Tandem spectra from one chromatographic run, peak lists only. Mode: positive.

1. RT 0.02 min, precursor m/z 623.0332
Very strong: 540.0073	623.0311 | Medium: 475.9871	477.9879	478.9692	602.0167

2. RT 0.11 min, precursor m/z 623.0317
Very strong: 540.0026	623.0350 | Strong: 455.9916	475.9974	558.0174 | Medium: 125.9897	354.9351

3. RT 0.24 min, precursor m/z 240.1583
Very strong: 148.0734 | Strong: 91.0519	120.0785	121.0638	130.0634	133.0509 | Medium: 93.0680	103.0534	117.0543	118.0629	122.0640	131.0679	146.0555	149.0771

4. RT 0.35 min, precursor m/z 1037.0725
Very strong: 922.0085 | Strong: 116.0685 | Medium: 118.0852	923.0196 | Weak: 117.0718	175.1182	176.1003	689.2104	922.2216

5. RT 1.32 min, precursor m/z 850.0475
Very strong: 808.0001 | Strong: 809.0040 | Medium: 475.3275	525.2025	581.3987	584.2465	595.0258	634.8857	644.8678	649.3640	676.6460	808.1948	834.0933	850.0479

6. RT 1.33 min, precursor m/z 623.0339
Very strong: 540.0032	623.0326 | Strong: 393.9789	477.9905	541.0000	558.0115 | Medium: 240.1289	262.8878	284.0601	413.9850	416.9557	424.9671	432.1413	573.0065

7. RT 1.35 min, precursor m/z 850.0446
Very strong: 808.0001 | Medium: 147.0770	171.0936	331.1328	343.0983	468.1313	493.0062	514.9420	564.0037	593.0448	675.9902	700.3589	791.0276	809.0060

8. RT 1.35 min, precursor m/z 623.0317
Very strong: 623.0316 | Strong: 475.9946	477.9922	540.0017 | Medium: 209.9838	254.9174	287.1424	332.0698	415.9680	432.4959	501.1884	502.2399	558.0227	621.3582

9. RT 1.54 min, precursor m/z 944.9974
Very strong: 944.9839 | Strong: 662.6722	667.9192	709.4777	728.3676	777.7117	838.5747 | Medium: 654.1647	745.8732	788.0783	941.3394

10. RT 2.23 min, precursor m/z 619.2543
Very strong: 540.0065 | Strong: 477.9854	541.0105 | Medium: 160.1106	218.0874	325.0808	342.0978	396.9467	455.1143	459.1538	460.9773	462.1181	475.9809	477.2315

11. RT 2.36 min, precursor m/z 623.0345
Very strong: 623.0311 | Strong: 540.0015 | Medium: 167.0228	197.1263	311.0054	350.9515	351.9599	415.9841	456.9739	470.7701	477.9830	538.8352	558.0212	559.0042

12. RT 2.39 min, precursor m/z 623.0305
Very strong: 540.0081	623.0298 | Strong: 413.9757 | Medium: 196.0699	200.0433	270.9861	333.9521	373.9765	393.9662	415.9663	416.9718	427.0800	451.9410	565.8646

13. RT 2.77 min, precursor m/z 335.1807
Very strong: 281.1248 | Strong: 110.0698	120.0821	129.1007	188.0703	235.1180	239.1107	263.1121	322.1511 | Medium: 136.0755	221.1031	246.1817	282.1276	320.1315

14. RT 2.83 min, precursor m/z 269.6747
Very strong: 110.0701 | Medium: 84.0791	112.0852	122.1054	129.0975	136.0719	175.1183	183.1490	213.1308	228.1648	234.1536	239.1651	259.1256	261.0239

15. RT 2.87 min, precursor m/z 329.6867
Very strong: 268.1397 | Strong: 120.0807	209.0904	215.1374	240.1429 | Medium: 84.0755	110.0686	112.0859	115.0833	147.1095	201.1233	229.1509	244.1621	269.1392

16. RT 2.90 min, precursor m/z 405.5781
Very strong: 129.1007 | Strong: 86.0925	201.1186	240.1317	263.1377	386.1735 | Medium: 84.0465	120.0800	136.0739	143.1161	212.1359	225.1606	229.1509	235.1194

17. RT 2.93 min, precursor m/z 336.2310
Very strong: 129.1027	188.0710	239.1116	285.2046 | Strong: 86.0938	110.0689	136.0738	169.1053	197.1023	214.1256	240.1304	313.1948	322.1518 | Medium: 295.1869

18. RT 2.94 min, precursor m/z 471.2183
Very strong: 256.1294	273.1541 | Strong: 212.1019	229.1527	325.1855 | Medium: 129.0623	176.1017	185.0574	203.0640	229.1171	231.0618	244.0912	257.1279	345.1034

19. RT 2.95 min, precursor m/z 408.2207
Very strong: 129.1024	201.1219	386.1763 | Strong: 86.0940	132.0996	136.0739	143.1180	229.1536	240.1347 | Medium: 84.0787	241.1351	251.1099	272.1357	357.2441

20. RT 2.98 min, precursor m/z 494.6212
Very strong: 129.1006	187.1062	456.2970 | Strong: 86.0943	110.0688	159.0751	169.0975	175.1169	197.1242	215.1373	243.1316	251.1120	314.1681	471.2608

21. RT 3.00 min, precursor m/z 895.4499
Very strong: 895.4510 | Strong: 693.3714 | Medium: 379.2181	406.1965	413.2342	501.1737	523.1823	579.3148	665.3713	677.3174	694.3637	719.3212	740.9412	893.4812

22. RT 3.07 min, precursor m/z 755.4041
Very strong: 515.2439 | Strong: 230.1114	343.1949	526.2975 | Medium: 230.0739	370.2414	385.2165	398.1708	413.2141	488.1570	498.2971	509.2668	516.2388	755.4114

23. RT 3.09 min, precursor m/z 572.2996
Very strong: 129.1010	187.1073	203.0988	215.1388	229.1517	231.0964	464.7214 | Strong: 243.1314	244.1371	328.2225	338.1852	442.2222	465.2246	507.2640

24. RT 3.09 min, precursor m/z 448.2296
Very strong: 203.1028 | Strong: 86.0936	120.0791	129.1010	173.1251	201.1212	217.0808 | Medium: 136.0762	188.0715	213.0873	219.1334	229.1168	243.1373	263.1389

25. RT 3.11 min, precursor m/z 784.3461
Very strong: 669.2764 | Strong: 212.1009	325.1861	556.2006	652.2628	670.2818 | Medium: 230.1118	345.1043	353.1782	423.2355	440.2566	442.1492	539.1672	624.2612

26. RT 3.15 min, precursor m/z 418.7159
Very strong: 187.1427 | Strong: 120.0792	129.1031	136.0744	143.1158 | Medium: 86.1053	110.0698	129.0630	159.1105	183.1127	199.1793	201.1202	229.1183	284.1199

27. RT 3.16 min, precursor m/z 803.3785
Very strong: 668.2859	803.3760 | Strong: 229.1580	415.2498	416.2642	424.2227	472.2701	555.2025	559.3039	573.2145	640.2911	669.2955	686.3041 | Medium: 486.1889

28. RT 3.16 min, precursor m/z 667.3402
Very strong: 230.1133 | Strong: 297.1530	325.1492 | Medium: 129.1012	136.0740	201.1208	213.0841	215.1372	263.1363	298.1584	326.1542	438.2365	439.2404	664.3605

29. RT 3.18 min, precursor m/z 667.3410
Very strong: 230.1120 | Strong: 297.1548 | Medium: 110.0688	129.1019	201.1221	213.0868	231.1135	243.1373	263.1407	298.1585	325.1490	326.1579	343.2126	438.2302

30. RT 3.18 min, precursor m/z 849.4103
Very strong: 849.4081 | Medium: 348.1642	502.2503	808.0055	831.3901 | Weak: 204.0865	320.1634	349.1635	454.1957	503.2518	560.2399	661.2996	719.3179	847.4766

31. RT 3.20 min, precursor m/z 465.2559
Very strong: 86.0939	120.0792	200.0991	215.1383	263.1367 | Strong: 136.0736	166.0848	187.1049	189.1205	216.1460	243.1371	265.1517	277.1181	357.1781

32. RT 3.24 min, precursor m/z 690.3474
Very strong: 387.2245 | Strong: 474.2600	688.3817 | Medium: 171.1122	187.1438	199.1057	215.1389	286.1396	290.1708	357.1737	388.2249	435.1953	456.2442	553.2863

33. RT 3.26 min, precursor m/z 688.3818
Very strong: 387.2225 | Strong: 129.1012	187.1100	229.1577	472.2802	474.2540	600.3134 | Medium: 120.0832	173.0888	189.1218	217.0794	228.1322	339.1618	571.2748

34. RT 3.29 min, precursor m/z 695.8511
Very strong: 695.8548 | Strong: 244.0924	357.1725	358.1726	471.2574	514.2595	674.3390	674.8497 | Medium: 216.0956	229.1521	574.3031	613.3263	684.3660	694.3091

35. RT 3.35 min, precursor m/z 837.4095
Very strong: 837.4085 | Medium: 187.1444	301.1072	386.2049	458.2010	474.2152	515.2469	545.2814	623.2708	629.3336	638.2788	794.4044	820.3840	821.3979

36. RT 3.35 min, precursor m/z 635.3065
Very strong: 129.1004	145.0947	173.0902	201.1225	419.1569 | Strong: 187.1086	229.1541	247.0729	251.1039	259.1057 | Medium: 229.1175	369.1760	390.1744	633.3589

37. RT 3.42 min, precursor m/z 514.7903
Very strong: 215.1345 | Strong: 201.1205	229.1549	243.1314	286.1380	514.7936 | Medium: 120.0778	157.1363	186.1229	263.1351	286.1811	357.1755	428.2522	512.3145

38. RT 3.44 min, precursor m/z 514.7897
Very strong: 215.1392	243.1340 | Strong: 86.0954	129.0990	229.1531	357.1736	512.3189	514.7849 | Medium: 201.1220	226.1530	229.1260	251.1481	456.2489	460.2495

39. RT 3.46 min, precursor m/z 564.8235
Very strong: 249.1590	300.1185	318.1288 | Strong: 136.0764	215.1391	277.1566	380.1897	431.2112 | Medium: 189.0861	391.2314	413.2021	426.7511	562.3159	563.3092

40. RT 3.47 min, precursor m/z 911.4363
Very strong: 911.4360 | Strong: 258.1459	371.2273	534.2918	541.2148	663.3361	792.3790 | Medium: 249.1074	343.2326	422.1539	506.2931	535.2968	550.2521	635.3383

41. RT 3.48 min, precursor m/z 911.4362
Very strong: 911.4315 | Strong: 258.1452	371.2299	534.2925	541.2119	663.3348	792.3800 | Medium: 249.1085	372.2263	422.1533	523.2020	542.2244	635.3398	893.4156

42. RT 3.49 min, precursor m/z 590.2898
Very strong: 136.0727	182.0800	239.1033 | Strong: 120.0791	165.0545	193.0962	229.1512	293.1114	368.1433	439.2313 | Medium: 129.0997	263.1353	350.1298	421.2158

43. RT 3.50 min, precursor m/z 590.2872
Very strong: 136.0743	182.0803	239.1040 | Strong: 193.0971	293.1142	350.1358	368.1458	421.2188	439.2284 | Medium: 165.0526	265.1183	340.1597	440.2311	471.2393

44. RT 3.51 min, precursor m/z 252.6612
Very strong: 120.0790 | Strong: 84.0769	129.0998 | Medium: 103.0494	121.0820	131.0565	131.0913	135.0788	166.0853	167.0891	179.1599	197.1645	224.1720	239.1567

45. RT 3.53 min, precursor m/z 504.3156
Very strong: 263.1383 | Medium: 120.0805	129.1009	143.1187	173.1289	189.0858	201.1169	202.0788	215.1381	223.1078	230.0737	264.1385	279.1361	504.3100

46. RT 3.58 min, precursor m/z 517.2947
Very strong: 86.0955	120.0800	143.1161	172.0710	185.1292	188.0677	215.1377	233.1473	267.1143	285.1584	286.1408 | Strong: 129.1027	205.0963	386.2007

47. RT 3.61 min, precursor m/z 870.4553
Very strong: 628.3287 | Strong: 398.1658	629.3308	739.3605	870.4537 | Medium: 213.0851	497.2346	610.3204	622.2836	630.3328	640.2924	641.2952	721.3580	740.3605

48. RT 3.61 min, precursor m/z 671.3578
Very strong: 227.1017 | Strong: 326.1706	443.2483 | Medium: 173.0867	199.1055	201.1230	213.0860	215.1398	228.1051	229.1169	229.1562	240.1365	444.2510	455.2144

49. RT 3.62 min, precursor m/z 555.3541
Very strong: 555.3536 | Medium: 86.0940	129.1008	130.0850	147.1113	218.1488	229.1525	258.1411	284.1239	331.2321	496.3593 | Weak: 201.1223	468.3623	497.3675

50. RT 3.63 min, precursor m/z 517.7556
Very strong: 188.0706 | Strong: 201.1192	205.0939	211.1438 | Medium: 159.0907	189.0708	215.1354	229.1150	229.1497	235.1180	285.1540	358.1656	492.2306	509.2587

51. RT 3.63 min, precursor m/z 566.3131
Very strong: 136.0737 | Strong: 84.0809	86.0942	120.0789	129.1026	201.1234	217.1229	229.1516	231.0602	253.1165 | Medium: 110.0671	183.1133	235.1075	296.1960

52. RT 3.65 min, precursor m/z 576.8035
Very strong: 404.7513	484.3271 | Strong: 166.0834	205.0980	215.1372	229.1522	231.0575	345.0990	391.1973	405.2473	444.7455	485.3242 | Medium: 203.0621	568.2961

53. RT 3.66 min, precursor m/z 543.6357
Very strong: 229.1539	316.1864 | Strong: 129.1011	188.0700	201.1228	215.1367	229.1161	235.1164	298.1380	411.2231	471.2816 | Medium: 86.0966	120.0769	205.0982

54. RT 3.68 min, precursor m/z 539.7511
Very strong: 215.1364	243.1343	295.1640 | Strong: 120.0778	136.0729	183.1490	188.0698	229.1534	233.1650	298.1337 | Medium: 187.1123	197.1259	201.1221	279.1731

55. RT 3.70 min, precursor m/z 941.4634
Very strong: 741.3437	742.3480	941.4609 | Strong: 374.2086	503.2450 | Medium: 201.1223	229.1517	298.1784	475.2710	504.2460	531.2122	532.2153	574.3224	703.3778

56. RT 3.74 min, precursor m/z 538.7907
Very strong: 120.0798	233.1644 | Strong: 261.1580	361.1840	474.2724 | Medium: 197.1252	215.1367	229.1538	234.1661	243.1352	277.1161	297.1239	390.2000	538.7888

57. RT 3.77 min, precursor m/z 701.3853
Very strong: 701.3819 | Strong: 271.1373 | Medium: 161.0887	215.1405	229.1532	243.1373	340.1798	359.2298	442.2666	472.2534	474.3043	513.2739	571.3109	698.8500

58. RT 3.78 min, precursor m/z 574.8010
Very strong: 166.0885	502.7764 | Strong: 129.1037	157.1334	201.1214	215.1346	279.1682	336.1366	485.3116	503.2737	503.7708 | Medium: 120.0643	159.0889	468.2830

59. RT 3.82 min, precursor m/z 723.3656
Very strong: 185.1627	213.1591	720.3929	721.3920 | Strong: 247.1419	361.1733	489.2659	723.3716 | Medium: 86.0944	300.1873	474.2570	586.2834	603.3099	717.3616

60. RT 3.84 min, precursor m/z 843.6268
Very strong: 843.6236 | Medium: 204.0837	415.2289	445.2307	459.2480	501.1777	530.7435	572.2183	618.3011	643.2477	840.1384	840.3920	841.3562	841.4622

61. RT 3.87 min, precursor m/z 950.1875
Very strong: 843.6284	861.3834 | Strong: 843.3755	843.8784	844.1216	860.8697	861.1296	861.6320	861.8878	862.1263 | Medium: 843.1310	861.8102	872.6288	947.4336

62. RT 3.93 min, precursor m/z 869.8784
Very strong: 869.8799 | Strong: 215.1367	279.1353	843.6235 | Medium: 409.2451	473.2407	843.3643	843.8654	865.3816	866.3975	866.5396	867.1044	867.5295	867.9802

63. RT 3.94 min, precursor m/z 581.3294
Very strong: 581.3300 | Strong: 129.1008	203.1374	233.1473	496.3640 | Medium: 175.0853	201.1196	215.1365	226.1196	229.1558	386.1809	497.9434	517.3277	556.7939

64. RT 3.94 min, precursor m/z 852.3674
Very strong: 852.3657 | Strong: 808.0075 | Medium: 215.1371	705.3046	843.1202	843.3801	843.6224	843.8994	844.1236	844.3666	848.3741	849.4376	850.0362	850.4383

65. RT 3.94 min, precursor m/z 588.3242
Very strong: 233.1658	261.1584 | Strong: 120.0783	227.1747	229.1565	231.1006	245.1852	263.1399	344.1796	457.2601	460.2480	573.3289	588.3250 | Medium: 86.0951

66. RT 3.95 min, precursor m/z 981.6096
Very strong: 981.6069 | Medium: 474.2173	539.2448	843.3901	861.6229 | Weak: 229.1518	643.3226	764.3710	859.9032	861.1412	861.3803	870.8693	922.0016	977.4876

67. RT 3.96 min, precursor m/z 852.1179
Very strong: 852.1169 | Medium: 537.2386	623.4172	808.0029	843.3631	843.6193	843.9041	849.3643	849.4247	849.6160	850.0620	850.4332 | Weak: 454.2701	846.3858

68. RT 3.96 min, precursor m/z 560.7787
Very strong: 223.1071	242.1470	251.1014	380.1451	398.1672 | Strong: 132.1006	166.0853	214.1572	229.1161	231.1658	287.1318	356.2373	429.2319	497.2334

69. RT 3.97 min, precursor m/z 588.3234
Very strong: 233.1637 | Strong: 120.0792	261.1592	460.2485	573.3332	588.3209 | Medium: 229.1518	231.0971	234.1672	344.1808	390.2000	504.2421	529.7795	574.3407

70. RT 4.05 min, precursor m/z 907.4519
Very strong: 343.1602	907.4513 | Strong: 289.1872	315.1634	418.2277	490.2287	548.2667	565.2980	619.2710	776.3535	890.4208 | Medium: 230.0736	277.1178	344.1650

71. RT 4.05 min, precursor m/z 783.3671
Very strong: 183.1497	211.1405	369.1350	415.2331	466.1950 | Strong: 229.1532	263.1359	341.1427	551.2811	579.2719 | Medium: 215.1480	370.1496	416.2284	552.2775

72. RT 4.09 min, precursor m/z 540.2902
Very strong: 173.1266 | Medium: 120.0773	166.0842	174.1311	201.1212	243.1332	263.1411	270.1483	285.1245	297.1554	325.1456	472.2509	524.2681	540.2950

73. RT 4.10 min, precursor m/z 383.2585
Very strong: 83.0464	304.2067 | Strong: 84.0449	113.0571	300.2184	304.7113	346.2299 | Medium: 128.0677	159.0880	174.1432	175.1587	177.1186	247.0977	269.1580

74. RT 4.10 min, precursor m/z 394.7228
Very strong: 173.0883	302.1339 | Strong: 120.0786	132.0972	145.0963 | Medium: 86.0925	136.0743	167.0827	197.1292	199.1767	200.1810	209.0932	215.1371	387.2193

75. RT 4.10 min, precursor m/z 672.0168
Very strong: 263.1356 | Strong: 229.1552	323.1711 | Medium: 188.0723	215.1363	264.1402	300.1874	341.2240	412.2590	533.3101	611.3436	669.3159	669.3895	670.3237

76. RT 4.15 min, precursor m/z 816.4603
Very strong: 816.4628 | Strong: 272.1743 | Medium: 297.1600	300.1673	400.2502	410.2401	414.2113	428.2489	501.2468	586.3351	596.3211	614.3379	615.3376	806.8142

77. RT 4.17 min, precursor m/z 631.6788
Very strong: 631.6797 | Medium: 120.0803	136.0724	147.1093	159.0896	201.1248	229.1542	263.1378	278.1527	629.8590 | Weak: 231.1653	235.1072	243.1255	626.3242

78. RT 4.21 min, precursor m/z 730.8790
Very strong: 259.1048	730.8811 | Strong: 202.0837	372.1859	699.4070 | Medium: 86.0974	187.1418	229.1556	344.1916	504.2781	571.3503	615.2856	721.8749	722.8652

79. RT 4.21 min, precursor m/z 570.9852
Very strong: 129.1013	258.1452	362.2057 | Strong: 86.0948	136.0735	199.1809	227.1723	229.1544	242.1895	245.1292	265.1514	340.2634	343.2348	393.2503

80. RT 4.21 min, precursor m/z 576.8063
Very strong: 219.1477 | Strong: 120.0789	247.1425	564.3151	576.8068 | Medium: 220.1516	229.1154	300.1526	343.1629	362.2064	476.2127	565.3194	568.2943	574.3206

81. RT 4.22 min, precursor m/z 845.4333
Very strong: 845.4299 | Strong: 415.2544	843.1252	843.3797	843.6210 | Medium: 416.2517	562.3223	705.2762	706.2825	777.8986	841.1523	842.4221	842.8733	843.8697

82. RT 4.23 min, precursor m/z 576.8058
Very strong: 219.1478 | Strong: 120.0793	247.1427	300.1543	564.3140	576.8025 | Medium: 215.1367	220.1494	229.1568	248.1456	288.2059	362.2040	417.2505	565.3200

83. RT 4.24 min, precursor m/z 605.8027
Very strong: 120.0787	313.1528 | Strong: 166.0841	227.1030	249.1240 | Medium: 130.0587	215.1388	229.1171	263.1390	345.1377	374.1320	374.1677	376.2175	539.2401

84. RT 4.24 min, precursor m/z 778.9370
Very strong: 553.2975	778.9351 | Strong: 229.1530	441.2703	496.3127	554.3011 | Medium: 185.1631	342.2036	489.2719	535.2838	588.3344	589.3433	763.4197	777.3887

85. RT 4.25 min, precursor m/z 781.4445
Very strong: 229.1529	342.1999	553.2975 | Strong: 213.1573	411.2207	525.2994	781.4404 | Medium: 268.1624	326.1710	413.2703	441.2718	526.2930	535.2867	554.3147

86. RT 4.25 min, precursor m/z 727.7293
Very strong: 187.1439 | Strong: 215.1394	727.7294 | Medium: 188.1447	216.1391	330.1633 | Weak: 86.0930	230.0768	378.1484	444.2155	573.2667	591.2846	657.8896	721.3969

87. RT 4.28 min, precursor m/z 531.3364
Very strong: 187.1427 | Strong: 129.1000 | Medium: 86.0929	143.1159	157.0931	171.1102	185.0889	188.1470	199.1042	215.1376	227.1690	229.1527	270.1455	284.1924

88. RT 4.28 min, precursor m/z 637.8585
Very strong: 247.1426	637.8578 | Strong: 219.1487	243.1319	460.2491	543.7936	573.3337	579.8212 | Medium: 120.0823	215.1373	341.2214	515.2877	544.2985	574.3287

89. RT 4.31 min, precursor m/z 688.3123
Very strong: 159.0896	318.1799	371.1375	529.2189	557.2126 | Strong: 240.0981	318.1245	530.2206	558.2205 | Medium: 290.1282	295.1379	301.1509	319.1873	449.2186

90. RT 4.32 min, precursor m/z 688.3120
Very strong: 159.0905 | Strong: 240.0973	301.1535	318.1808	371.1345	557.2149 | Medium: 104.0515	160.0936	290.1328	295.1388	318.1277	529.2207	530.2217	558.2216

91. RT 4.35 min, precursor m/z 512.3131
Very strong: 155.0835	284.1253	397.2072	486.2511	509.2465	510.3753 | Strong: 203.1401	256.1285	346.7179	386.9720	425.2875	497.9496 | Medium: 143.1138	469.8296

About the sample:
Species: Homo sapiens
MS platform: maXis
Clinical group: cystic fibrosis
Method: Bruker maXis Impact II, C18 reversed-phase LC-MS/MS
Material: sputum
Extract: ethyl acetate and methanol
Study: Longitudinal CF Sputum Samples
Tags: Cystic Fibrosis
